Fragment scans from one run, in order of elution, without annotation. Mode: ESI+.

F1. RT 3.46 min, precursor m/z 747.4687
strong (>30%): 506.193 562.243 616.173 674.375 747.469
medium (5-30%): 177.088 177.109 413.266 506.176 614.180 618.286 618.305 618.316 618.338 674.396 730.429 730.456
weak (<5%): 178.097 456.213 506.162

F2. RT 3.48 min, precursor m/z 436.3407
strong (>30%): 149.023 391.286 419.373 436.339
medium (5-30%): 57.075 71.087 167.035 227.237 285.275 395.292 419.314
weak (<5%): 88.115 383.302 383.338

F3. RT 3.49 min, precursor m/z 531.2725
strong (>30%): 119.086 531.275
medium (5-30%): 133.067 397.206 411.179
weak (<5%): 235.154 243.099 263.126 307.118 363.160

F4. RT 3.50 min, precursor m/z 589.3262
strong (>30%): 589.328
medium (5-30%): 59.063
weak (<5%): 281.247 314.243 343.145 343.168 345.169 528.764 529.124 529.139 551.401 554.400 571.446 572.330 572.367 572.417

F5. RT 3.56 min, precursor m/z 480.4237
strong (>30%): 88.114 463.396
medium (5-30%): 89.062 89.116 133.084 177.111 239.148 439.225
weak (<5%): 439.141 445.366

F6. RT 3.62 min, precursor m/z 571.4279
strong (>30%): 571.429
medium (5-30%): 413.265 511.383 562.916
weak (<5%): 88.114 89.060 133.088 177.109 207.131 321.238 372.248 385.213 386.202 386.212 415.955 427.287 433.330 451.342 490.467 500.448 508.470 508.488 509.277 511.361 518.460 527.218 554.467 554.489 563.414

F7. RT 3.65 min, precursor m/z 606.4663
strong (>30%): 606.468
medium (5-30%): 173.151 597.955 598.460
weak (<5%): 59.053 100.116 101.096 115.113 117.093 175.136 184.072 203.160 231.193 231.212 233.168 233.190 269.720 289.236 291.215 353.320 399.325 407.300 465.337 546.180 546.304 589.310

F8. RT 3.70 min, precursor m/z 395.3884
strong (>30%): 395.387
medium (5-30%): 151.029 191.179 195.123 308.217 350.347 377.349 378.133 378.333
weak (<5%): 95.097 123.110 133.100 151.148 281.167 349.361

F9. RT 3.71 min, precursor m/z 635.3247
strong (>30%): 635.324
medium (5-30%): 219.179 467.138 500.164 523.196 579.254 579.278 618.184
weak (<5%): 163.111 203.141 241.190 271.201 335.163 558.166 573.170 573.185 575.227

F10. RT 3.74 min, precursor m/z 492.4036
strong (>30%): 102.128 363.173 475.298 492.402
medium (5-30%): 251.046 307.109 419.235 433.275
weak (<5%): 100.113

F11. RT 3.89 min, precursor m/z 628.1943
strong (>30%): 355.068 371.101 628.194
medium (5-30%): 207.032 223.064 267.000 281.051 297.081 341.017 429.087 445.121 593.156 611.170

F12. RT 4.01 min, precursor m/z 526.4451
strong (>30%): 88.113 341.180 526.439
medium (5-30%): 133.084 295.178 327.206 375.262 413.270 473.429 473.445 491.448 509.289 509.346 509.408 509.464
weak (<5%): 57.070 88.078 89.061 100.113 133.065 136.084 147.064 177.110 191.092 235.118 239.149 323.171 340.875 491.391 509.232 509.322

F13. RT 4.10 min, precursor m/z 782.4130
strong (>30%): 782.415
medium (5-30%): 184.073
weak (<5%): 593.512 596.725 599.505 695.358 720.124 720.647 764.508 765.450

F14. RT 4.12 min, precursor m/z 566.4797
strong (>30%): 369.350
medium (5-30%): 88.113 479.376

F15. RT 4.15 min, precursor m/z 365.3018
strong (>30%): 365.304
weak (<5%): 81.074 109.095 123.117 222.131 282.135 282.187 321.275 323.240 330.257

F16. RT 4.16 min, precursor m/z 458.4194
strong (>30%): 88.113 458.421
medium (5-30%): 398.295 417.286 441.291 441.395
weak (<5%): 88.076

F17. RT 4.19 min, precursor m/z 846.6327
strong (>30%): 846.629
medium (5-30%): 828.552
weak (<5%): 131.108 184.076 189.149 247.188 363.270 838.099

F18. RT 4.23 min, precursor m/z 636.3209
strong (>30%): 619.294
medium (5-30%): 589.284 636.320

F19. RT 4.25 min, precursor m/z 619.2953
strong (>30%): 619.293
medium (5-30%): 589.283
weak (<5%): 117.011 184.074 361.167 417.216 473.273 507.161 533.226 558.184 560.188 563.228 575.174

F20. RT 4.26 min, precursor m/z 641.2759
strong (>30%): 641.276
medium (5-30%): 624.514
weak (<5%): 177.110 220.178 221.181 251.175 342.357 413.262 519.253 546.287 556.480 579.176 581.241 581.268 583.232 594.311 623.503

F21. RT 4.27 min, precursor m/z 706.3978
strong (>30%): 706.396
medium (5-30%): 88.112 184.073 414.304 415.302 646.178 646.294 671.563
weak (<5%): 88.079 102.130 125.002 201.168 316.177 316.202 340.282 345.013 413.268 413.286 433.320 502.726 538.934 584.748 591.484 591.504 646.214 660.140 662.187 665.367 689.226 689.548

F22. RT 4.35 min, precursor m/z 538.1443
strong (>30%): 207.032 223.063 281.050 397.369 521.119 538.145
medium (5-30%): 209.013 225.043 283.051 297.086 299.062 326.967 366.386 415.038 419.851 477.334 497.280 503.108 520.351 520.378 521.458 521.526
weak (<5%): 360.839 479.383

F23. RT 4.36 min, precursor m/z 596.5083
strong (>30%): 579.491 596.502
medium (5-30%): 339.227 403.351 515.462 515.485 525.467 543.467 561.491
weak (<5%): 88.113 89.062 102.125 133.084 159.081 216.142 253.290 327.194 413.262 433.403 459.007 465.404 472.848 489.073 533.495 534.717 578.483

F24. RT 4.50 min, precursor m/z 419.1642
strong (>30%): 419.165
medium (5-30%): 149.024 337.185 363.105
weak (<5%): 57.074 58.076 71.087 85.102 117.011 127.149 147.114 148.115 149.123 161.128 167.037 193.036 215.140 217.151 223.048 224.050 225.054 229.012 230.003 241.200 271.205 273.215 275.164 280.118 281.119 281.135 293.180 306.038 307.038 362.095 363.081 402.319

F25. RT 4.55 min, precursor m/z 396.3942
strong (>30%): 59.063 396.395
medium (5-30%): 88.116 155.110 295.188 379.303 379.363

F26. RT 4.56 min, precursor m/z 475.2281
strong (>30%): 419.163 475.228
medium (5-30%): 147.021 148.118 165.031 361.095 362.099 363.102 417.161 418.161
weak (<5%): 149.025 307.046 335.178 419.263

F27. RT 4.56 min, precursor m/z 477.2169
strong (>30%): 335.177 361.097 417.159
medium (5-30%): 215.143 223.052 271.206 279.114 305.034 477.217

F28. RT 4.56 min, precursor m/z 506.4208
strong (>30%): 88.113 433.154 506.422
medium (5-30%): 88.074 147.020 279.110 321.024 377.095 489.201 489.219
weak (<5%): 116.142 433.345 471.230

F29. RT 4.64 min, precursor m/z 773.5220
strong (>30%): 184.072 219.174
medium (5-30%): 153.138 185.074 191.144 622.308 700.424 756.477 756.507
weak (<5%): 153.061 643.291

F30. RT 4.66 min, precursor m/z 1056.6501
strong (>30%): 621.308 638.335
medium (5-30%): 509.186 565.247 1056.642

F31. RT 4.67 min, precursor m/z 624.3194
strong (>30%): 624.318
medium (5-30%): 511.189 512.194 568.253
weak (<5%): 223.050 224.055 225.057 272.209 273.211 279.115 280.118 281.121 282.123 335.177 336.182 337.183 338.184 399.067 435.157 454.126 455.124 456.127 510.191 567.251

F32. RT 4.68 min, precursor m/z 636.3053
strong (>30%): 619.300 621.292 621.319
medium (5-30%): 509.178 559.167 565.191 565.245 565.265 619.196 622.333

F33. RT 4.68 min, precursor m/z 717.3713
strong (>30%): 717.379
medium (5-30%): 97.077 184.072 616.174 621.312
weak (<5%): 622.320 622.345 640.450 643.299 659.280 699.555

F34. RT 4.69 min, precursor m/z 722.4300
strong (>30%): 621.307 722.420
medium (5-30%): 102.128 509.184 565.247

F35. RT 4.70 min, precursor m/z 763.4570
strong (>30%): 143.154 763.449
medium (5-30%): 143.117 616.176 643.291 703.294
weak (<5%): 722.259

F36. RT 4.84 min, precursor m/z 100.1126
strong (>30%): 55.058 83.087 100.115

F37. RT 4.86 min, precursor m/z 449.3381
strong (>30%): 59.063 449.335
weak (<5%): 279.147 350.339 389.306

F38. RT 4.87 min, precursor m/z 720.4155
strong (>30%): 720.412
medium (5-30%): 100.114 184.074 621.314
weak (<5%): 83.088 185.074 465.352 466.345 702.563

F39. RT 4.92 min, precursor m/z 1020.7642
strong (>30%): 1020.758
weak (<5%): 131.107 175.134 189.145 233.171 247.190 291.221 305.229 482.364 621.298 708.428 958.616 1012.231

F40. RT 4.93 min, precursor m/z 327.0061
strong (>30%): 98.985 215.027 251.000 327.008
medium (5-30%): 77.041 100.112 153.074 168.058 174.992 175.004 228.089 229.098 233.040 251.051 309.066 310.205
weak (<5%): 80.973 88.112 102.093

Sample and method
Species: Homo sapiens
Method: positive mode
Clinical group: Sudden Infant Death Syndrome
Material: postmortem serum
Project: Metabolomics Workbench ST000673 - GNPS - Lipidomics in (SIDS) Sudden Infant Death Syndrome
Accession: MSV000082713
